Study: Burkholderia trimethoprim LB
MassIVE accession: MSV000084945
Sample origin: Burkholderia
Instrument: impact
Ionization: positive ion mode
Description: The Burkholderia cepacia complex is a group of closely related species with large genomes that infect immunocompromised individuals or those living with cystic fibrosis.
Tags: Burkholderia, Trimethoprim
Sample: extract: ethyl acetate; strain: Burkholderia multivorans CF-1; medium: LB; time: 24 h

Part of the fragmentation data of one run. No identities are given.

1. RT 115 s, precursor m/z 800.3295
strong (>30%): 280.0966
medium (5-30%): 281.0989 345.0762 410.1540 410.6549 540.2124 540.7133 541.2161
weak (<5%): 282.0948 363.0870

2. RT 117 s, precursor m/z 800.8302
strong (>30%): 280.0966
medium (5-30%): 281.1001 283.1044 410.1524 410.6576 540.2111 540.7120 541.2150
weak (<5%): 345.0762

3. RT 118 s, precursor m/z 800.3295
strong (>30%): 280.0965
medium (5-30%): 281.1001 410.1537 540.2112 540.7126 541.2143
weak (<5%): 283.1062 410.6554

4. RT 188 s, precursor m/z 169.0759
strong (>30%): 169.0762
medium (5-30%): 115.0540

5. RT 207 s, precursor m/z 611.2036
strong (>30%): 296.0445 298.0417 367.0812 369.0786
medium (5-30%): 264.1021 297.0478 306.0284 308.0254 350.0555 368.0856
weak (<5%): 139.0385 152.0695 245.1266 278.0350 349.0733 352.0539 370.0806

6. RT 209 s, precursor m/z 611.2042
strong (>30%): 296.0447 298.0414 367.0813 369.0788
medium (5-30%): 297.0487 306.0285 350.0558 368.0847
weak (<5%): 139.0381 152.0696 245.1276 264.1007 278.0340 280.0325 308.0262 349.0718 352.0517 370.0816

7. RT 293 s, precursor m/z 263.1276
strong (>30%): 206.0840 247.0867
medium (5-30%): 167.0598 207.0900 219.0925 235.0859

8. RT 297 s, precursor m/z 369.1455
strong (>30%): 369.1455
medium (5-30%): 95.0491 117.0701 145.0646 280.0314 349.0718 351.0673
weak (<5%): 115.0505 181.0414 201.0423

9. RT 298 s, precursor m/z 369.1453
strong (>30%): 369.1451
medium (5-30%): 95.0492 145.0652 349.0727 351.0685
weak (<5%): 115.0513 117.0702 239.0818 278.0344 280.0296

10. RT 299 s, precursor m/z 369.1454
strong (>30%): 369.1447
medium (5-30%): 145.0646 280.0317 349.0714 351.0693
weak (<5%): 95.0497 115.0501 117.0699 239.0826 278.0344

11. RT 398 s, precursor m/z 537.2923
strong (>30%): 537.2911
medium (5-30%): 134.0810 152.0927 167.1436 176.0346 277.1147 283.1279 352.1140 369.1406

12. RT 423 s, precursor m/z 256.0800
strong (>30%): 181.0758 209.0709 227.0811 237.0653
medium (5-30%): 154.0652 182.0603 182.0785 210.0743 238.0685 256.0782
weak (<5%): 228.0848

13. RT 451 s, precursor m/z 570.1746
strong (>30%): 570.1721
weak (<5%): 303.1123

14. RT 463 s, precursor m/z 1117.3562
strong (>30%): 570.1726
medium (5-30%): 571.1749 572.1717
weak (<5%): 841.7531 1117.3544

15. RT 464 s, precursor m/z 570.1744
strong (>30%): 570.1722
medium (5-30%): 303.1143
weak (<5%): 202.1075 223.0507 424.1513 508.1740 524.1830

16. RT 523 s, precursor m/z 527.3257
strong (>30%): 256.1687 272.1637
medium (5-30%): 257.1723 273.1673

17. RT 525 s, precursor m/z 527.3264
strong (>30%): 256.1685 272.1635
medium (5-30%): 257.1720 273.1670

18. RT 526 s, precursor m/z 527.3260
strong (>30%): 256.1689 272.1641
medium (5-30%): 257.1723 273.1674

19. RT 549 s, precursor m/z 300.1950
strong (>30%): 184.0746 282.1841
medium (5-30%): 183.0672 185.0796 196.0750 197.0821 198.0900 211.0978 283.1873 300.1951
weak (<5%): 158.0591 172.0753 173.0824 174.0909 186.0899 199.0942 210.0906 212.1038

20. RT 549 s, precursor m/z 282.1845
strong (>30%): 184.0746 282.1839
medium (5-30%): 125.0590 183.0669 185.0786 196.0747 197.0815 198.0899 223.1684
weak (<5%): 97.0647 158.0594 210.0906 211.0968

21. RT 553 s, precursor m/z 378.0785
strong (>30%): 272.0526 317.0500 376.2587 378.0790
medium (5-30%): 209.1282 261.0602 273.0562 275.1759 292.2019 300.0470 301.0517 302.1846 318.0523 360.0675 361.0714
weak (<5%): 125.0707 218.1275

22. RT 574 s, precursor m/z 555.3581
strong (>30%): 270.1844 286.1793
medium (5-30%): 271.1882 287.1827

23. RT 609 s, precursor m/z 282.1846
strong (>30%): 184.0747 282.1844
medium (5-30%): 173.0831 183.0666 185.0805 196.0752 197.0814 198.0901
weak (<5%): 85.1012

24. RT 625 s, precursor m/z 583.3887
strong (>30%): 284.2003 300.1951
medium (5-30%): 285.2035 301.1984

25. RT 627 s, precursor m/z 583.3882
strong (>30%): 284.2001 300.1948
medium (5-30%): 285.2032 301.1981

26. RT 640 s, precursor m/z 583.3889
strong (>30%): 284.1996 300.1946
medium (5-30%): 285.2030 301.1980

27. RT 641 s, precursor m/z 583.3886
strong (>30%): 284.2002 300.1951
medium (5-30%): 285.2036 301.1988

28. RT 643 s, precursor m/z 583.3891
strong (>30%): 284.2002 300.1948
medium (5-30%): 285.2040 301.1987

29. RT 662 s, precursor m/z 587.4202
strong (>30%): 286.2163 302.2109
medium (5-30%): 284.1991 287.2193 303.2146
weak (<5%): 300.1957

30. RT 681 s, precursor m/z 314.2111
strong (>30%): 314.2110
medium (5-30%): 130.0660 158.0606 172.0758 173.0834 176.0694 184.0770 198.0923 212.1076 266.2840 267.2880 312.2895

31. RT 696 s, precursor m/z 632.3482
strong (>30%): 307.1897 329.1714
medium (5-30%): 167.0334 167.1427 308.1929 327.1925 330.1752 347.1825 479.2535 479.7556 480.2570
weak (<5%): 185.0443 251.1645 323.1612 324.1640 328.1944 335.1703

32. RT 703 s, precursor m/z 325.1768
strong (>30%): 325.1760
medium (5-30%): 284.1989 323.1616
weak (<5%): 173.0827

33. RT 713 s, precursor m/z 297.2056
strong (>30%): 173.0831 186.0911
medium (5-30%): 144.0806 158.0588 167.1413 176.0699 184.0746 198.0905

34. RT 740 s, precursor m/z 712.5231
strong (>30%): 369.2609 539.3872
medium (5-30%): 329.2338 329.7359 366.2521 366.7544 370.2638 539.8874 540.3895
weak (<5%): 193.1164 202.1224 338.2397 365.1744 367.2553 370.2358 540.8901

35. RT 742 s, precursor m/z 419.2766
strong (>30%): 419.2762
medium (5-30%): 282.1868
weak (<5%): 142.0608

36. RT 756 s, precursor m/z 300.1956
strong (>30%): 300.1954
medium (5-30%): 144.0810 172.0746 173.0832 174.0895 176.0707 184.0750 198.0910 298.2149
weak (<5%): 212.1069

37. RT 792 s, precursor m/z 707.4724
strong (>30%): 333.2036 365.2297
medium (5-30%): 334.2065 366.2327
weak (<5%): 367.2366

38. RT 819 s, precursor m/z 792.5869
strong (>30%): 409.2925 599.4343
medium (5-30%): 223.0495 406.2845 406.7854 410.2963 599.9356 600.4367
weak (<5%): 407.2871

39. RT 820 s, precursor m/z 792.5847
strong (>30%): 409.2933 599.4354
medium (5-30%): 223.0497 406.2835 406.7850 407.2865 410.2971 599.9366 600.4377

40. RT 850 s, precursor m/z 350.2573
strong (>30%): 131.0013 313.2727 350.2565
medium (5-30%): 95.0854 112.0280 149.0123 231.1433 239.2362 295.1933 313.2036 314.2753 331.2156

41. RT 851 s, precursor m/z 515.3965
strong (>30%): 231.1429 350.2568 350.7577 515.3954
medium (5-30%): 112.0280 131.0020 223.0489 295.1940 313.2047 313.2726 331.2172 351.2582 385.2862 387.2423
weak (<5%): 240.1477

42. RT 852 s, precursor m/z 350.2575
strong (>30%): 131.0012 350.2566
medium (5-30%): 95.0855 112.0276 149.0120 231.1412 239.2363 295.1937 313.2039 313.2731 314.2759 331.2157

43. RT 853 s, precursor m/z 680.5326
strong (>30%): 350.2581 353.2660
medium (5-30%): 231.1426 350.7596 354.2696 515.3955 515.8970
weak (<5%): 351.2613 516.3986

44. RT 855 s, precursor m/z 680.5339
strong (>30%): 350.2582 353.2662
medium (5-30%): 231.1426 350.7599 354.2691 515.3953 515.8972
weak (<5%): 351.2603 516.3979

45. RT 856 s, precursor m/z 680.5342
strong (>30%): 350.2580 353.2658
medium (5-30%): 231.1429 350.7595 354.2693 515.3953 515.8973
weak (<5%): 351.2600 516.3982

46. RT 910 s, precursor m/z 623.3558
strong (>30%): 623.3529
medium (5-30%): 138.0665 165.0310 331.9539 393.9698 475.9955 477.9886 540.0059
weak (<5%): 167.1426 328.1648 413.9749 621.3117

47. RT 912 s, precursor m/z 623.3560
strong (>30%): 623.3544
medium (5-30%): 138.0665 393.9708 477.9878 540.0052

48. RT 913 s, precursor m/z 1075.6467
strong (>30%): 549.3175 550.3213
medium (5-30%): 505.3286 506.3321 551.3249
weak (<5%): 809.9776

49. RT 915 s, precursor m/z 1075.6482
strong (>30%): 549.3181 550.3215
medium (5-30%): 505.3294 506.3323
weak (<5%): 167.1438 551.3253 809.4749 809.9755

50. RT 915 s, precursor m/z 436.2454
strong (>30%): 436.2455
medium (5-30%): 212.0673
weak (<5%): 228.1000

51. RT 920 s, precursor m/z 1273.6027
strong (>30%): 637.3051 638.3086 1273.6014
medium (5-30%): 581.2427 639.3117
weak (<5%): 582.2455

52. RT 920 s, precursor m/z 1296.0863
strong (>30%): 659.2864 660.2900 1296.0839
medium (5-30%): 637.3055 638.3078 661.2945 975.4558 977.4341 977.9359 978.4374 1293.0865 1293.6021 1294.1030
weak (<5%): 659.7888 974.9547 975.9602 978.9409

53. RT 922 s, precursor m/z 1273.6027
strong (>30%): 637.3056 638.3090 1273.6019
medium (5-30%): 581.2432 639.3116
weak (<5%): 582.2457

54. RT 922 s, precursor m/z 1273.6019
strong (>30%): 637.3058 638.3091 1273.6019
medium (5-30%): 581.2430 639.3112
weak (<5%): 582.2466

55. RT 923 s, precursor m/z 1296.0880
strong (>30%): 659.2870 660.2908 1296.0869
medium (5-30%): 637.3057 638.3099 661.2939 975.4576 977.4352 977.9364 978.4396 978.9409 1293.0939 1293.6007 1294.1025
weak (<5%): 659.7896 974.9521 975.9600

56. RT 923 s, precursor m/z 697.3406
strong (>30%): 393.0863 581.2427 637.3041 638.3079
medium (5-30%): 147.1164 337.0241 525.1797 526.1841 582.2479 639.3085 659.2856
weak (<5%): 83.0495 239.0477 295.1093 394.0887 469.1192 660.2946

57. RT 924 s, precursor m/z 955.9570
strong (>30%): 637.3045 638.3080
medium (5-30%): 581.2421 582.2465 639.3098
weak (<5%): 525.1801

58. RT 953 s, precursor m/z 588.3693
strong (>30%): 282.1851 588.3673
medium (5-30%): 184.0759 232.0635 283.1885 310.1806 532.3406
weak (<5%): 167.1443 198.0907

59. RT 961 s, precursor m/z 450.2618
strong (>30%): 450.2602
medium (5-30%): 184.0730 226.0834 269.1028

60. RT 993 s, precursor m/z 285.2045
strong (>30%): 173.0835 285.2033
medium (5-30%): 144.0808 174.0867 184.0746 186.0909 198.0908

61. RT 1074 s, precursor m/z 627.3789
strong (>30%): 300.1958
medium (5-30%): 170.0598 254.1531 256.1700 282.1855 298.1798 301.1988 329.1981
weak (<5%): 158.0599

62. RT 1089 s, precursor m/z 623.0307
strong (>30%): 119.0853 475.9977 477.9906 540.0056 623.0305

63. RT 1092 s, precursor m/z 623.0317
strong (>30%): 119.0852 477.9901 540.0053 558.0170 623.0298
medium (5-30%): 393.9694 455.9857 475.9934

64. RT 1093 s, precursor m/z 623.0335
strong (>30%): 119.0851 393.9694 455.9872 475.9956 477.9900 540.0056 558.0165 623.0326

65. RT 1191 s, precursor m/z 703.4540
strong (>30%): 703.4531
weak (<5%): 119.0850

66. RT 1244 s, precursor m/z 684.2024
strong (>30%): 73.0469 147.0650 149.0446 207.0323 221.0839 341.0178 355.0706 359.0297 429.0892 684.2020
medium (5-30%): 225.0428 239.0945 266.9991 281.0518 285.0092 299.0627 342.0172 430.0893

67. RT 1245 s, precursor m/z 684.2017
strong (>30%): 73.0469 147.0653 149.0451 207.0322 221.0845 225.0433 239.0944 341.0184 355.0699 359.0293 429.0879 684.2021
medium (5-30%): 266.9992 281.0514 285.0108 299.0617 342.0202 430.0905

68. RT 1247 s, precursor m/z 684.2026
strong (>30%): 73.0468 147.0655 221.0842 341.0182 355.0703 359.0292 429.0883 684.2026
medium (5-30%): 149.0446 207.0316 225.0437 239.0939 266.9996 281.0511 285.0103 299.0623 342.0203 430.0898

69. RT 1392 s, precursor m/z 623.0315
strong (>30%): 477.9901 540.0056 623.0302
